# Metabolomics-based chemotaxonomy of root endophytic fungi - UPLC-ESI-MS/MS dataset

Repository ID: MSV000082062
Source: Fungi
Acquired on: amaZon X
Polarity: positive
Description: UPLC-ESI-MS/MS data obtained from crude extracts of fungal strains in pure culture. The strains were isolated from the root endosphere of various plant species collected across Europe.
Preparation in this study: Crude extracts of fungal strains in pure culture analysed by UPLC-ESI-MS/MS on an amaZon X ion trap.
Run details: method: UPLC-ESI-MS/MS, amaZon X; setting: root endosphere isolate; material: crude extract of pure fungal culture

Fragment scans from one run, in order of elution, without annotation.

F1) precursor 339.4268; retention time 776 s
strong (>30%): 303.284 321.320
medium (5-30%): 163.133 177.207 185.128 191.167 213.221 227.190 241.159 255.163 269.164 322.306
weak (<5%): 111.138 121.121 125.133 157.153 233.161 237.227 247.150 251.252 297.228

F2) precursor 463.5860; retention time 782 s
strong (>30%): 355.203 445.358
medium (5-30%): 179.047 185.190 194.114 203.135 227.053 280.317 299.271 319.215 320.198 334.140 336.217 337.293 349.076 356.225 385.228 394.199 399.334 416.207 417.290 418.308 419.139 423.960 444.201 445.932 446.351 447.209

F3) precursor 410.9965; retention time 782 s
strong (>30%): 393.301 394.199
medium (5-30%): 175.143 191.040 201.130 213.108 215.108 223.225 225.096 231.049 249.102 265.174 266.169 267.189 284.103 309.272 323.189 391.218 392.150
weak (<5%): 171.107 173.061 187.107 195.118 251.186 269.124 279.243 312.357 321.185

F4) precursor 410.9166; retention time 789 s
strong (>30%): 267.118 283.193 285.140 391.266 393.253
medium (5-30%): 177.143 190.059 191.066 201.170 213.157 227.176 251.222 257.179 265.086 269.128 279.136 281.294 282.290 284.159 297.170 321.172 323.231 339.119 363.088 365.210 373.255 392.243 394.293

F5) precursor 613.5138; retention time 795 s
strong (>30%): 301.178 335.181 337.206 594.446
medium (5-30%): 299.208 300.260 310.292 313.125 314.318 315.180 317.151 318.163 333.237 336.204 338.242 356.285 388.172 415.216 576.496 577.379 578.394 593.456 595.084 595.418 596.336 597.339 611.323
weak (<5%): 568.299

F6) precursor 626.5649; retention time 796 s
strong (>30%): 310.307 548.453 566.481 567.480 608.433 609.403
medium (5-30%): 264.246 282.313 311.264 328.370 370.283 549.542 553.340 568.453 607.240
weak (<5%): 329.162 465.253 550.494 565.503 577.373 580.414 581.170 589.367 591.409 592.489 610.333

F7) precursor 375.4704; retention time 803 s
strong (>30%): 249.164 250.138 251.148
medium (5-30%): 157.135 195.153 209.128 211.156 221.099 223.155 224.184 235.083 252.143 263.134 277.168 278.155 291.142 305.155
weak (<5%): 183.109 193.057 197.144 234.090 236.089 237.181 279.244 292.081

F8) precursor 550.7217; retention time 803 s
strong (>30%): 294.255
medium (5-30%): 282.291 295.277 300.281 532.419

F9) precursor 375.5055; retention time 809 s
strong (>30%): 249.126 250.154 251.139
medium (5-30%): 157.152 183.084 195.188 207.171 209.143 211.085 221.069 223.119 225.171 235.133 248.130 252.192 263.213 277.123 278.179 291.194 299.145 305.134 318.108 332.228
weak (<5%): 175.103 199.190 208.149 219.016 273.985

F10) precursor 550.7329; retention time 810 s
strong (>30%): 294.298 296.301
medium (5-30%): 280.282 282.305 295.279 297.272 298.256 300.273 341.301 370.212 403.231 505.239 513.199 532.532 533.241 534.456
weak (<5%): 342.215 370.822 371.322 463.212 492.264 507.106 515.242 516.375 531.146 532.307 533.440 534.211

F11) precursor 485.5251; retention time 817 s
strong (>30%): 213.014 255.089 311.302 343.057 372.147 392.338 427.330 443.112 444.272 465.224 467.333 483.309
medium (5-30%): 200.184 260.272 271.147 305.096 340.928 392.098 413.272 425.354 441.867 451.053 462.834 466.362 468.233 469.375 481.296 483.472

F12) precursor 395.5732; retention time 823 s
strong (>30%): 269.140 311.193 377.275
medium (5-30%): 197.144 211.109 227.220 237.211 241.102 251.157 252.167 253.175 270.210 271.159 283.180 293.218 294.161 297.205 307.253 312.234 325.210 335.267 337.213 378.301
weak (<5%): 215.178 224.137 308.168 336.240 379.274

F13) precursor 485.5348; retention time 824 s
strong (>30%): 305.107 331.187 343.175 359.178 388.199 423.347 439.317 440.398 441.236 466.220 467.239
medium (5-30%): 163.188 255.212 271.017 329.273 335.100 345.117 355.981 387.213 415.138 427.384 443.267 448.197 457.223 458.219 458.803 468.271 469.516

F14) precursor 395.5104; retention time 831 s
strong (>30%): 293.234 311.190 377.290
medium (5-30%): 173.146 199.140 209.120 213.151 215.151 237.161 251.178 253.114 269.159 271.162 279.120 283.206 297.153 307.214 312.189 313.237 325.153 335.191 337.215 354.080 372.211 372.797 376.284 378.328
weak (<5%): 239.092

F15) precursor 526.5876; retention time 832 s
strong (>30%): 270.281
medium (5-30%): 271.307 282.301 283.230 300.338 327.205 484.230 485.092 508.459 509.280 510.318
weak (<5%): 301.222 311.239 463.228 481.199 492.226 509.443

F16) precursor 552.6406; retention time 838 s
strong (>30%): 296.318 298.304 477.322 534.453 535.355
medium (5-30%): 253.142 282.267 283.167 297.290 299.358 300.255 305.085 310.187 311.281 478.323 479.267 491.303 506.244 507.284 514.460 515.289 533.303 534.898 536.296 550.653
weak (<5%): 313.273 505.259 517.462

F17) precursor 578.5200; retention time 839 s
strong (>30%): 560.481 561.432
medium (5-30%): 264.284 310.292 322.306 323.246 326.287 447.306 562.480
weak (<5%): 328.261 558.490 559.375

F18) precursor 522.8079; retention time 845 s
strong (>30%): 270.336 298.334
medium (5-30%): 271.316 299.348 505.195
weak (<5%): 300.301

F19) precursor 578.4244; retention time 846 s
strong (>30%): 560.478 561.471
medium (5-30%): 264.232 280.263 310.259 311.271 322.288 326.234 562.429
weak (<5%): 328.260 559.422 576.397

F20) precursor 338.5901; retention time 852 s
strong (>30%): 303.301 321.293
medium (5-30%): 121.115 123.088 135.161 151.008 177.151 179.172 191.168 205.129 233.239 240.201 254.321 268.247 282.272 304.330 322.289
weak (<5%): 125.148 137.139 139.101 149.166 163.164 167.154 195.155 207.239 212.198 248.999 269.164

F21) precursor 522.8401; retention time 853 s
strong (>30%): 270.283 298.280
medium (5-30%): 267.097 268.332 271.262 280.318 296.367 327.343 441.397 461.353 480.249 481.738 502.587 503.265 505.275 506.314 507.201
weak (<5%): 283.136 413.151 419.242 449.260 464.347 477.308 478.373 481.120 482.085 503.472 506.511

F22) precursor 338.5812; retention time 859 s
strong (>30%): 303.279 321.290
medium (5-30%): 111.128 121.113 123.151 128.156 135.148 149.134 153.150 177.202 181.158 191.185 198.254 205.196 212.192 219.200 226.202 240.229 268.195 282.261 304.311 322.302
weak (<5%): 107.139 184.144 233.234 247.231 254.251

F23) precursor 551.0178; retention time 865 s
strong (>30%): 298.340
medium (5-30%): 296.292 299.347

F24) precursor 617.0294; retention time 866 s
strong (>30%): 615.425
medium (5-30%): 319.260 335.198 557.428 558.391 599.280
weak (<5%): 333.258 416.213 499.308 559.349 571.402 574.406 579.373 600.383 601.289

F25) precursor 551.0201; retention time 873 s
strong (>30%): 298.366
medium (5-30%): 299.370
weak (<5%): 296.301 506.340 534.345 535.423

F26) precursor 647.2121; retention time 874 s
strong (>30%): 645.436
medium (5-30%): 527.376 528.424

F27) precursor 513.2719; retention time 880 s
strong (>30%): 255.136 511.378
medium (5-30%): 197.101 213.146 227.078 233.162 256.229 277.085 282.977 313.202 323.231 325.209 327.109 335.116 343.161 384.230 394.312 395.181 412.366 437.241 458.064 470.775 494.415 495.304 496.299 496.493 497.315 497.866

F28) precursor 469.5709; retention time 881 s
strong (>30%): 270.155 425.136 440.379 451.207 452.335
medium (5-30%): 152.147 207.146 227.035 238.778 283.113 308.147 326.261 335.224 339.151 356.303 387.241 389.022 393.308 397.293 409.488 411.320 412.422 413.151 420.205 433.148 433.464 457.928 467.286

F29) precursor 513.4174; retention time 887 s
strong (>30%): 255.157 256.148 283.243 327.155 458.166 477.353 494.996 495.317 511.332
medium (5-30%): 284.271 289.147 311.272 315.209 319.132 323.239 328.120 370.319 454.296 457.284 467.257 468.220 471.152 478.184 490.218 494.328 496.331 497.142 504.866

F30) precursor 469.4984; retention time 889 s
strong (>30%): 177.101 283.182 335.189 337.076 339.195 409.374 425.166 427.259 450.309 451.207 452.424 453.352 467.362
medium (5-30%): 149.164 230.256 326.208 328.220 330.089 355.082 371.088 376.226 391.125 413.162 419.203 423.359 424.415 449.279 451.912

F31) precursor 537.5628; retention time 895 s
strong (>30%): 255.203 518.436 519.508
medium (5-30%): 213.100 282.223 283.223 298.349 326.898 401.341 414.430 460.472 476.232 478.569 479.141 491.130 491.440 493.355 497.204 501.323 502.355 520.477
weak (<5%): 158.079 349.085 383.281 393.049 475.415 492.430 502.529

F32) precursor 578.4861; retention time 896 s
strong (>30%): 560.452 561.454 562.459
medium (5-30%): 264.259 265.224 280.266 281.179 282.240 310.279 311.270 322.294 324.264 326.254 327.216 328.274 576.260
weak (<5%): 241.230 298.212 323.328 325.303 405.186 530.404 532.445 534.482 559.286 576.539

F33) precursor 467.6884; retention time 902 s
strong (>30%): 211.143 239.098 266.184 283.086 326.359 392.322 407.348 414.272 421.378 422.168 431.321 450.786 451.263 452.268
medium (5-30%): 189.178 254.928 265.155 268.163 271.022 284.240 327.141 355.333 400.719 427.191 432.272 448.314 450.233 466.185

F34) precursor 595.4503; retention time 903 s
strong (>30%): 313.164
medium (5-30%): 255.123 271.137 314.206 315.177 316.189 317.210 593.444 595.444
weak (<5%): 213.093 256.134 309.359 320.244 551.242 576.349 577.371 579.166

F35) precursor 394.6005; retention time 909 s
strong (>30%): 134.125 323.242
medium (5-30%): 135.145 282.200 322.233 324.262

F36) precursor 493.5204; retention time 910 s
strong (>30%): 308.197 394.382
medium (5-30%): 211.147 229.098 243.182 265.169 270.267 319.171 324.884 349.399 351.178 381.184 393.187 431.334 434.241 440.053 446.979 447.308 448.228 449.243 472.158 472.916 473.180 474.304 475.354 476.247 477.285 483.772

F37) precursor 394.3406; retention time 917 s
strong (>30%): 268.153 269.156
medium (5-30%): 134.128 199.050 227.164 251.159 252.157 267.179 270.115 309.214 322.292 323.209 335.221 336.227 375.239
weak (<5%): 195.110 211.138 213.119 253.146 265.155

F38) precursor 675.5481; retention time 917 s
strong (>30%): 419.134 541.269
medium (5-30%): 263.107 285.075 336.128 420.111 542.283 656.375 673.503
weak (<5%): 335.178 543.234 559.331 563.216 590.360 670.333

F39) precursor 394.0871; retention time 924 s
strong (>30%): 134.147 268.158
medium (5-30%): 199.149 211.135 225.096 251.139 267.155 269.145 270.125 309.231 322.191 323.210 335.249 336.256
weak (<5%): 171.116 241.116 281.225 282.254 324.189 375.266

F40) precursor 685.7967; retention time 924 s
strong (>30%): 331.178 431.022 431.929 451.334 531.459 569.054 612.366 623.335 640.240 655.459 665.553 682.897 683.406 684.243
medium (5-30%): 298.959 329.116 515.427 525.303 526.361 592.364 614.177 616.553 627.450 629.178 641.285 660.303 666.897 683.554

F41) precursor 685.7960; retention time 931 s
strong (>30%): 429.264 431.084 515.384 611.237 612.286 615.385 617.421 640.298 641.253 680.416 681.510 683.342 683.521 684.260
medium (5-30%): 371.221 372.194 400.125 407.159 513.306 618.244 627.271 627.962 647.451 665.388 666.331 668.354 679.405 682.466

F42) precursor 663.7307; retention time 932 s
strong (>30%): 551.298 607.330 608.281
medium (5-30%): 495.241 496.252 552.285
weak (<5%): 609.293 661.502

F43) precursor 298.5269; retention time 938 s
strong (>30%): 100.085 123.084 151.163 174.995 202.866 250.740 256.107 263.210 270.088 279.232 280.178 280.900 281.179 285.928
medium (5-30%): 111.083 191.990 239.100 253.993

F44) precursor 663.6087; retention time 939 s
strong (>30%): 551.277 607.297 608.261
medium (5-30%): 495.281 549.260 552.282 661.362
weak (<5%): 496.195 543.343

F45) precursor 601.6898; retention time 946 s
strong (>30%): 349.147
medium (5-30%): 350.146 459.313
weak (<5%): 460.304 471.350 599.526

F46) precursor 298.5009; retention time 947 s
strong (>30%): 155.147 216.991 252.965 263.115 279.220 281.130
medium (5-30%): 123.088 125.084 141.087 158.178 195.048 222.009 242.147 251.057 252.741 254.178 257.240

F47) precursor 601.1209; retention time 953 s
strong (>30%): 319.209
medium (5-30%): 320.210 349.177 599.458

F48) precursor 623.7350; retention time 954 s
strong (>30%): 519.396 547.386 577.485
medium (5-30%): 183.097 277.125 279.216 295.189 297.176 313.260 337.164 341.203 342.290 367.440 463.481 483.304 520.486 548.332 548.539 562.424 578.460 579.153 604.468 621.472
weak (<5%): 314.256 339.231 509.259 561.462 576.456

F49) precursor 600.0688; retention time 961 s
strong (>30%): 319.204 349.150 598.392
medium (5-30%): 313.175 320.204 323.310 327.173 371.227 415.255 459.309 533.349 581.345 582.333 583.406
weak (<5%): 220.894 256.174 317.152 318.216 417.168 471.299 473.371 475.329 539.401 540.475 542.463 544.045 557.420 580.382

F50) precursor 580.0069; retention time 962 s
strong (>30%): 562.487 563.507
medium (5-30%): 264.310 280.309 282.294 310.304 324.294 326.218 502.448 518.477 519.522 520.549 560.464 561.442 578.455
weak (<5%): 281.230 298.230 311.216 327.231 328.357 521.523

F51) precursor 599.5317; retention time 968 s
strong (>30%): 319.200 597.413
medium (5-30%): 313.178 317.241 320.226 371.198 415.230 580.453 581.327
weak (<5%): 255.101 349.150 583.387
